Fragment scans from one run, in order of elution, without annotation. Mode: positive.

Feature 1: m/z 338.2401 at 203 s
86.0264 270
96.0828 230
119.0809 240
133.0954 270
144.0665 380
149.1319 520
177.0293 230
177.1266 330
178.1279 270
203.0680 270
219.1723 1000
221.1166 250
233.0863 260
249.1851 280
280.1615 300
282.1515 250
292.8900 290
293.0527 270
299.1665 330
301.2216 280
306.1516 370
310.2264 270

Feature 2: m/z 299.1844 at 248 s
109.0932 65
113.0937 44
125.0833 68
149.9141 55
149.9384 63
167.1065 50
226.9516 47
240.2057 71
253.1778 47
257.2486 55
283.1711 42
284.0010 44
299.1867 1000

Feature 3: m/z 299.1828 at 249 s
173.0909 51
183.1309 54
203.0614 54
254.8403 59
281.1682 44
299.1843 1000

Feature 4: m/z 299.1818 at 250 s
114.0162 47
155.0314 50
163.0690 31
163.0864 32
200.1417 45
253.1130 32
253.1833 52
277.0184 40
278.9477 74
284.2993 43
294.9102 40
297.2408 49
299.1802 1000

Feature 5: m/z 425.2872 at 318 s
80.9445 60
162.9823 73
195.1391 80
283.1603 67
312.1379 60
345.8446 80
365.1403 80
367.1964 67
370.9989 57
405.3186 73
420.9852 53
425.2873 1000

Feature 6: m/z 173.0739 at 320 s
116.0694 92
126.9644 83
130.0589 65
133.9025 80
139.9808 52
151.9348 163
170.9571 62
173.0760 1000

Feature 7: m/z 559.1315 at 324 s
223.0591 35
225.0640 62
283.0488 35
285.9954 38
297.0940 30
299.0887 48
343.7748 59
355.0750 42
358.0581 39
358.0902 50
373.1100 35
375.0888 33
376.0963 38
394.8798 30
415.7425 30
426.1725 41
436.8812 38
445.3281 44
467.6867 39
511.9060 38
556.2062 33
559.1320 1000

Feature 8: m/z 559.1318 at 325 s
191.8843 12
207.0194 10
207.1089 11
223.0641 48
224.0689 10
225.0592 22
227.0229 14
286.9666 10
287.0078 18
297.0885 26
301.0586 17
355.0702 13
356.0667 12
357.0691 58
358.0602 20
371.1124 15
373.1027 41
374.0987 20
375.0985 14
418.8980 10
545.3247 10
559.1310 1000

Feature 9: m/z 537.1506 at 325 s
162.9088 58
207.0293 120
210.0108 60
223.0645 416
224.0656 182
225.0456 152
267.0026 58
281.0536 108
285.0146 229
286.0146 67
288.0727 69
297.0883 143
299.0638 162
300.0589 106
301.0829 63
345.0182 63
355.0691 975
356.0723 279
357.0731 175
371.1033 1000
372.1055 256
373.0935 210

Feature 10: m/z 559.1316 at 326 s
200.1267 23
223.0612 50
224.0739 20
225.0436 20
245.1280 15
285.0096 33
299.0854 22
301.0656 23
302.0696 20
316.1245 15
356.0793 20
357.0641 89
358.0520 14
371.1090 16
372.0865 18
373.1010 52
374.1005 46
375.0723 20
498.3435 18
534.9755 15
544.3087 15
559.1299 1000

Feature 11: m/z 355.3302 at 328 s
75.0201 47
93.0352 144
99.1141 64
111.1080 47
131.0875 80
135.0987 54
141.1083 52
149.0955 45
167.1194 47
189.0058 54
217.1994 62
255.0785 64
295.2875 66
297.2695 49
313.2933 402
331.1231 58
331.2666 78
331.3036 1000
332.3057 227
344.7465 54
349.3104 134
353.2804 148

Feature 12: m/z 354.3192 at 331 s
76.9993 71
79.0167 74
95.0087 83
99.1124 89
111.0532 80
117.0729 136
121.0642 86
131.0856 198
137.1269 99
149.0989 74
193.0550 93
194.1857 80
228.9804 71
251.2828 99
306.8946 139
313.2914 173
314.2936 80
330.1298 77
331.3050 1000
332.3077 284
349.3119 204
354.3205 815

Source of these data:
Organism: Homo sapiens
Instrument: maXis
Study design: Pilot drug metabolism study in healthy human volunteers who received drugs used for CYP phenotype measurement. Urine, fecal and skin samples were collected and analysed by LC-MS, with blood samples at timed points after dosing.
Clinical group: healthy
Material: urine
Data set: DrugMetabolism
Accession: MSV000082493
